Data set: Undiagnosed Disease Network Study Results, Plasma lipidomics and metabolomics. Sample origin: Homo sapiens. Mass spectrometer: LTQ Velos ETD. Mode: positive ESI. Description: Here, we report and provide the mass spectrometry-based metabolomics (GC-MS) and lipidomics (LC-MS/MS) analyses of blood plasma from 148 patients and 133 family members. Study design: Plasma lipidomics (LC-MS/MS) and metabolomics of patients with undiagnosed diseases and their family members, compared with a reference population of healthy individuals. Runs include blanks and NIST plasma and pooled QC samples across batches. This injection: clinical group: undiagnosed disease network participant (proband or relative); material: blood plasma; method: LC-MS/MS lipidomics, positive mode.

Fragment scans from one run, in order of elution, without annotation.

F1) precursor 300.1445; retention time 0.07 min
283.2629	100
282.2066	81
277.0171	14
273.0272	5
265.1259	16
255.1917	7
247.0655	8
244.1280	9
242.9202	10
242.1162	6
240.9298	6
240.2739	10
214.8525	4
212.1571	5
208.2672	9
195.0207	6
164.0826	5
160.0095	6

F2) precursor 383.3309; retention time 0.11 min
366.3065	10
365.2671	100
352.1777	5
325.0418	7
323.0954	25
301.0923	9
285.2343	9
280.0791	7
271.0227	12
257.0734	8
253.2148	7
247.3101	8
175.0250	20
171.1371	8
162.9622	7
157.1788	6
149.1206	8
109.0168	5

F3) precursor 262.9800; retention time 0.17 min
245.2149	50
226.8706	5
221.0798	4
220.2250	3
204.9780	7
204.1209	3
203.1477	14
187.0763	3
180.9620	12
178.9167	3
167.1033	5
163.1771	3
153.0793	3
149.1921	6
132.1658	100
123.1633	5
119.0616	6
105.0619	16

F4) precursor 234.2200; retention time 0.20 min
234.2217	100
128.9535	19

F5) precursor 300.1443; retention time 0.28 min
283.2340	100
282.2680	72
268.0208	6
265.1053	3
258.8996	3
256.3239	3
255.2759	8
242.2516	6
241.0062	6
240.2129	25
232.2434	4
222.2003	4
215.0091	3
213.0103	4
197.2545	7
168.1676	19
144.9461	8
108.0378	4

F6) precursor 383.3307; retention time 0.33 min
366.1357	14
365.1839	100
339.1587	6
338.2785	7
325.2782	28
324.1081	7
322.9743	26
317.8988	6
301.1382	21
298.9377	9
287.1134	6
285.0738	18
247.2811	14
225.2193	12
163.1799	32
123.1272	6
119.1423	7
109.1470	6

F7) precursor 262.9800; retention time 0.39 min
245.2728	31
227.1766	3
221.1689	7
219.2346	3
218.0676	3
204.9846	4
191.2071	2
186.9514	3
181.1597	3
165.0725	4
163.1908	2
155.1881	4
147.1084	4
132.1088	100
128.9984	5
121.1141	5
107.0876	2
105.0295	16

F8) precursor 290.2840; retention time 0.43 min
273.0933	100
272.2242	32
249.1697	6
248.1448	11
247.2053	4
246.0707	6
245.2324	7
232.9885	8
232.0727	10
231.2086	18
229.9999	6
227.1872	27
204.9935	14
193.9886	8
185.0707	6
165.9114	7
129.1318	15
88.0817	9

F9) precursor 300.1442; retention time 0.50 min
283.1131	100
282.2024	78
279.0367	6
272.2007	9
259.1141	8
258.0944	11
255.2563	14
254.2529	34
246.1478	14
244.2291	14
242.0057	17
209.7734	11
207.1869	9
200.0743	12
188.1982	10
183.0795	14
157.0465	27
151.1339	7

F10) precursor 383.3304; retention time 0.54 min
374.1795	11
365.2568	100
347.3666	7
342.3670	6
341.0876	8
338.9560	21
325.1802	25
323.9820	7
322.9403	24
300.9127	25
247.2426	8
225.2024	9
189.1417	9
183.0457	6
175.1086	8
165.1339	7
163.0814	9
159.0839	6

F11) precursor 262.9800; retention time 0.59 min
249.0033	14
246.1329	4
245.2688	100
217.2636	11
205.2572	6
203.7888	7
200.0482	4
191.0136	27
181.0804	44
172.1828	5
168.7889	6
161.2116	6
147.0877	5
146.1535	6
137.0658	8
132.8802	4
123.1008	8
105.0983	37

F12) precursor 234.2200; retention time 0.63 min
234.2215	100
128.9534	21

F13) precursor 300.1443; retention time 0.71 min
283.1763	100
282.1480	72
276.9415	6
270.7152	11
264.1809	16
258.2339	8
243.1853	8
241.0334	41
240.0355	4
239.1924	12
228.0363	14
219.0205	10
213.1177	11
195.0188	9
174.9605	12
167.1978	6
156.9507	7
156.1719	10

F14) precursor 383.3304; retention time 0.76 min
365.3120	100
355.3307	10
347.1582	9
338.6991	12
325.1488	22
323.9623	18
322.9646	34
309.0166	14
300.9868	10
299.1369	8
286.9404	15
281.1295	13
267.0395	9
245.2366	12
225.1035	7
177.1204	11
175.1903	13
157.2066	14

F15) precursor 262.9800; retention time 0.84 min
246.0662	3
245.2985	49
226.9990	5
221.9612	8
219.0776	3
217.2371	3
205.2379	5
204.0689	4
203.2344	5
199.0728	8
180.8403	6
178.8764	8
151.0349	6
141.1536	3
132.1047	100
107.0859	3
105.0686	36
81.0315	5

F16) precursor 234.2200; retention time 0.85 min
234.2215	100
128.9534	22

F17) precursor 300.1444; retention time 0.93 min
283.2623	95
282.1334	100
277.0858	9
274.9007	11
272.2108	11
265.1789	12
264.2298	12
258.2452	17
254.2338	17
240.9682	48
229.2693	10
223.1985	20
213.2187	9
198.9132	11
197.0148	23
196.1318	9
139.1127	15
88.0999	25

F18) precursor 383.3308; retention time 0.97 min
366.3269	24
365.2320	100
355.4174	9
347.1523	9
339.0151	13
325.6726	7
325.0692	27
324.1578	7
323.2001	37
301.0301	13
299.0855	8
296.3016	7
285.2217	17
271.1628	6
239.2794	8
132.8443	7
121.0014	11
95.1279	7

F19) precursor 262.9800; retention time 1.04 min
246.1155	9
245.1553	100
221.8748	3
221.0861	10
217.2660	6
206.9145	10
203.1155	8
193.0155	4
191.1253	4
180.9850	16
175.1821	5
168.0216	4
165.0908	8
161.1825	9
147.1550	9
137.0843	6
129.0340	5
105.0310	29

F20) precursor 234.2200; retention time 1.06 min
234.2216	100
128.9535	22

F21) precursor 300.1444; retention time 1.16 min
283.2246	100
282.2193	59
280.2366	6
271.0774	5
263.3227	15
258.9449	19
242.0858	11
241.0045	11
240.0306	18
239.1190	8
223.2645	6
218.9578	12
202.1072	9
193.8979	6
168.0462	7
163.0022	8
157.1797	17
140.1711	7

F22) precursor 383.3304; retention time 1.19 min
366.2217	5
365.2350	100
355.2179	5
339.9392	7
328.0972	5
325.1866	15
323.1486	15
301.0829	8
299.0492	7
287.1864	6
285.2515	6
279.8504	4
271.2108	6
253.2408	7
241.0394	7
240.1736	8
213.2031	6
121.1375	5

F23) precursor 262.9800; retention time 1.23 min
255.0276	3
244.7209	11
235.1183	2
217.0271	2
207.0464	4
203.2141	5
201.1854	19
200.2292	5
185.2049	2
181.0661	6
178.0123	4
157.1790	2
153.0748	7
149.0464	7
132.0944	100
105.0564	31
95.1333	4
93.1110	4

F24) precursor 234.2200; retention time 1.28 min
234.2216	100
128.9535	21

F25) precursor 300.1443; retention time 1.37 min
283.1606	100
282.2942	77
259.0224	30
254.2602	16
244.2745	20
242.0322	3
241.2943	23
240.1141	6
231.0948	8
228.1265	4
226.2038	5
222.2486	8
215.1191	32
195.2118	12
180.2120	5
157.0050	4
155.0922	4

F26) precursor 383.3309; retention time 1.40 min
366.3500	24
364.8341	26
354.9947	41
347.0829	22
341.0719	51
326.2166	25
325.1052	22
323.1666	100
306.1983	17
302.0160	19
301.2269	43
298.9110	24
286.1923	20
243.2762	18
226.1621	18
221.0274	17
157.1237	21
147.1070	18

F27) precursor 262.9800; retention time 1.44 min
246.2228	4
245.2410	58
234.1994	2
221.2068	3
217.9631	1
205.0278	4
203.1716	3
193.9796	3
180.8911	9
179.1836	3
165.0730	5
149.1311	5
132.1756	100
113.0954	4
105.0441	17
99.1320	1

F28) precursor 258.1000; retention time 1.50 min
241.1550	24
240.3051	100
228.1842	11
226.1588	10
223.2460	14
216.8410	7
215.8367	4
211.9323	9
199.0417	9
198.1873	20
186.1185	4
184.0318	10
176.1005	6
173.0533	15
170.1606	13
141.1603	7
127.0638	9
86.0594	16

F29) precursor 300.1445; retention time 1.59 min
300.1488	15
291.0848	4
284.8592	3
283.2398	100
282.2127	36
265.1811	4
264.2514	6
257.2230	5
218.2499	3
214.9238	4
213.1866	2
208.1338	2
181.2315	4

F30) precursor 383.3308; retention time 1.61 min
367.4287	6
366.2996	11
365.2245	100
355.2966	5
351.2561	6
340.9978	15
327.2630	10
323.0722	17
319.3031	7
310.0117	11
301.0314	11
299.2071	13
297.9685	6
296.1457	5
285.2720	11
267.0284	6
233.1944	6
151.0289	6

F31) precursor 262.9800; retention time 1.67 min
245.9245	11
245.2590	87
244.2151	17
235.2073	7
221.9800	10
221.1017	8
220.1287	8
205.1218	10
194.1613	10
191.1504	31
175.1680	17
164.9197	10
163.1716	5
157.1202	7
148.1320	7
147.1392	9
129.0168	17
105.0512	100

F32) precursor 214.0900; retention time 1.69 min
196.1790	100
172.9054	26
157.0173	7
144.1790	22
140.1709	6
115.1062	4

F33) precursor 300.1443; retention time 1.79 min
283.2414	70
282.3072	100
272.1817	11
265.0973	9
258.2358	14
242.0400	5
240.9344	26
240.0399	25
239.0893	10
230.1214	5
228.9541	12
225.2647	7
222.1569	9
219.0836	13
213.2258	6
197.0717	16
186.0617	10
140.1765	7

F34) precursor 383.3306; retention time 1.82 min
366.2966	26
365.2766	100
339.0481	8
337.3087	8
325.2758	19
324.1238	15
323.1559	25
310.2959	9
300.9200	20
298.0535	7
297.1490	10
277.2829	7
257.2199	7
247.2052	15
209.1500	15
185.0707	10
163.1914	12
132.1446	8

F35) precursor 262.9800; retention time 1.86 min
254.9315	6
245.2693	100
244.2799	8
226.2141	5
222.0112	5
221.1660	4
217.1647	3
206.1895	6
205.1496	9
202.2005	5
190.9939	2
181.2172	6
175.1596	5
173.0250	3
165.2110	4
133.1545	4
123.0400	3
105.1417	37

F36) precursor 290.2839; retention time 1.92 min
273.2184	100
260.0127	4
253.9632	3
250.0683	10
244.2236	6
237.8948	6
233.0411	3
230.2404	10
229.1997	3
227.2068	30
226.1038	7
223.1808	4
212.2460	10
208.9751	4
205.0533	10
198.8146	4
146.8682	4
106.1055	2

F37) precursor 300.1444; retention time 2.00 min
283.1560	100
282.1698	79
267.8213	21
258.9305	9
258.2151	8
242.1721	11
240.9494	7
239.2519	11
215.0280	11
212.0717	10
211.0786	8
200.9963	5
199.0048	10
195.0444	6
173.1334	7
154.0382	5
125.0090	3
114.0589	8

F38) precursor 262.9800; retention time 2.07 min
245.2074	100
235.1833	6
222.9059	5
221.0480	16
217.2495	16
203.1137	5
177.1260	12
173.1948	8
160.1906	8
159.0678	5
151.1918	8
149.1429	8
148.1725	9
135.1037	12
128.9423	4
127.1035	4
105.1042	30
99.1086	6

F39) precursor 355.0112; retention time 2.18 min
337.0995	60
311.8883	3
311.2107	7
309.0715	100
297.2755	5
294.9651	73
293.9908	8
293.0963	31
267.0414	2
265.0298	8
248.0878	2
247.1336	3
238.9713	4
229.2176	6
218.0023	4
199.1750	4
149.1288	2
125.0676	2

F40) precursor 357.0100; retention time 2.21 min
357.0082	100
338.9979	1
313.0174	1
311.0027	16
310.0071	1
296.9868	18
295.9916	1
295.0085	2
267.0129	3
252.9974	2
248.0952	1
247.0924	11
240.9967	1
201.0873	1
160.0602	1
143.0815	1

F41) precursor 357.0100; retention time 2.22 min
348.8087	10
339.9041	18
339.0684	100
338.0169	9
321.2887	7
314.9675	6
313.0508	20
312.0052	29
311.0562	81
310.0497	12
301.1790	7
299.2071	7
297.0290	48
296.1617	7
295.0890	47
269.2004	6
265.3309	6
160.0869	5

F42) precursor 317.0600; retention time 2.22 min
317.0559	100
299.0452	4
289.0610	20
271.0502	3
258.0779	1
243.0549	1
231.0556	1
183.0461	1
182.0427	1

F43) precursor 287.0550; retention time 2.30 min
270.2416	16
269.1228	100
259.1919	7
255.1996	18
251.1854	2
245.2440	2
244.1769	5
243.1464	5
241.2374	4
231.2257	3
229.2360	16
228.1703	4
227.1049	22
225.0576	6
212.8850	3
184.2380	10
156.1188	12
128.0656	25

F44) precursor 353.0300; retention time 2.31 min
353.0268	100
309.0388	8
309.0116	1
307.0220	1
293.0056	2
291.0265	6
281.0419	1
265.0480	3
251.0313	1
249.0156	1
247.0368	1
239.0679	2
227.0679	18
197.0573	3
179.0469	2
167.9943	1
165.9786	2
127.0155	12

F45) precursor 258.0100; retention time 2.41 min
241.1407	2
240.2195	8
239.1168	24
229.2362	2
223.1068	1
221.1902	1
213.0408	2
211.1894	38
199.1365	1
186.0712	2
170.0511	2
142.9995	1
142.0995	3
135.1012	1
118.1097	4
117.0652	36
104.0949	100
71.1036	5

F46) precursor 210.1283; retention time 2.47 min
210.1252	6
193.1020	47
192.0958	100
191.0896	27
183.9720	3
172.9669	1
164.1232	3
163.1167	3
151.1228	1
151.0915	8
150.0852	16
149.0790	5
148.1055	2
146.0190	2
137.1122	1
136.1062	2

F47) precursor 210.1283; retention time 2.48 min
193.1113	50
192.0916	100
191.0821	28

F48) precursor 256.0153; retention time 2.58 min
239.2024	10
187.0710	27
148.1955	65
125.0406	100

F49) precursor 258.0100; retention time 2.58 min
230.1785	28
225.0910	10
211.2151	11
176.1573	86
170.2091	8
159.1609	16
144.9413	4
140.1049	16
117.1357	100

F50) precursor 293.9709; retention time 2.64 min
278.0206	4
277.2144	6
276.1342	17
275.2538	20
265.0177	8
261.0581	6
251.0851	6
236.1726	3
235.1223	6
233.0164	12
229.1336	5
217.0204	3
212.0685	11
211.0194	25
193.9577	4
155.0934	4
129.8918	13
128.8871	100

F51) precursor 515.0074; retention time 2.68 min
268.9984	45
186.9954	100
104.9921	34

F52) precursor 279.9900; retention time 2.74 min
263.3143	10
262.3158	28
252.1056	7
250.0333	7
248.3054	39
243.2585	14
241.0792	7
221.2090	20
219.1749	10
206.2180	100
205.1833	51
198.2161	4
191.1510	4
181.1779	4
160.8504	4
158.0002	8
149.1718	30
127.1677	6

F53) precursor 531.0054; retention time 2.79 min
515.1391	3
338.7664	3
285.1779	11
284.9722	26
268.9983	36
241.0047	5
226.9881	100
203.1741	27
202.9693	65
186.9954	66
172.1633	3
144.9851	20
128.9536	6
120.9662	24
118.9159	4
104.9921	41

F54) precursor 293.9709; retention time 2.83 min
277.2943	100
276.1217	88
275.1723	44
261.0243	17
249.2465	17
236.2492	12
235.0744	53
230.1281	17
223.2023	25
220.1687	40
212.1620	28
211.0573	28
205.2020	16
199.0113	42
180.2238	25
149.1668	10
131.0939	17
129.0254	61

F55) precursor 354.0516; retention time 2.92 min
337.1145	9
336.2144	18
335.1909	2
322.1285	1
312.1230	5
309.9654	3
298.1283	6
295.1997	3
294.2138	2
285.0948	2
284.0496	100
279.3375	2
278.2300	1
268.1412	2
256.0453	45
175.1213	2
158.0272	1
115.0265	1

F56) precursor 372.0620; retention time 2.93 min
356.1281	3
355.0674	21
354.1047	31
340.0096	26
326.0878	3
325.0318	100
324.1778	6
314.1990	1
313.1614	2
312.0357	29
311.0568	4
308.1995	5
299.1116	2
298.0428	11
297.1027	7
256.0364	9
255.0785	5
184.2218	2

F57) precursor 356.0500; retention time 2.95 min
339.2281	11
338.0725	34
337.2263	7
324.1119	17
311.9361	7
300.0877	9
297.1986	6
296.1064	7
294.0776	3
285.9908	100
285.1140	15
284.1348	4
269.2545	3
258.0157	55
257.1615	5
256.0850	12
229.1380	5
135.0346	5

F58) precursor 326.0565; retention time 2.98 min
309.2506	55
308.2586	61
307.2549	100
294.2414	26
291.2263	14
268.2629	20
267.2832	54
266.2720	27
258.2863	14
256.9073	17
256.1606	52
255.2493	18
221.2721	27
219.2174	12
212.2644	13
194.1144	13
192.0775	11
149.1057	16

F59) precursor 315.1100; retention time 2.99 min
298.2249	12
297.1607	80
287.1919	4
283.1174	36
279.1327	6
273.0815	4
269.1431	8
257.9427	6
257.2591	7
256.1676	24
255.0936	100
240.1275	9
229.7586	4
207.1908	4
187.1638	5
154.1060	7
153.1894	11
85.1070	18

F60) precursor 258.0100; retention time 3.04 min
240.2982	20
239.1887	6
234.2293	11
220.1559	7
216.9373	4
214.2579	13
211.2267	7
198.1582	72
197.2208	25
195.0574	3
193.1031	3
172.9277	23
168.0967	10
165.9109	5
162.1529	3
160.1211	100
159.1905	5
100.1287	8
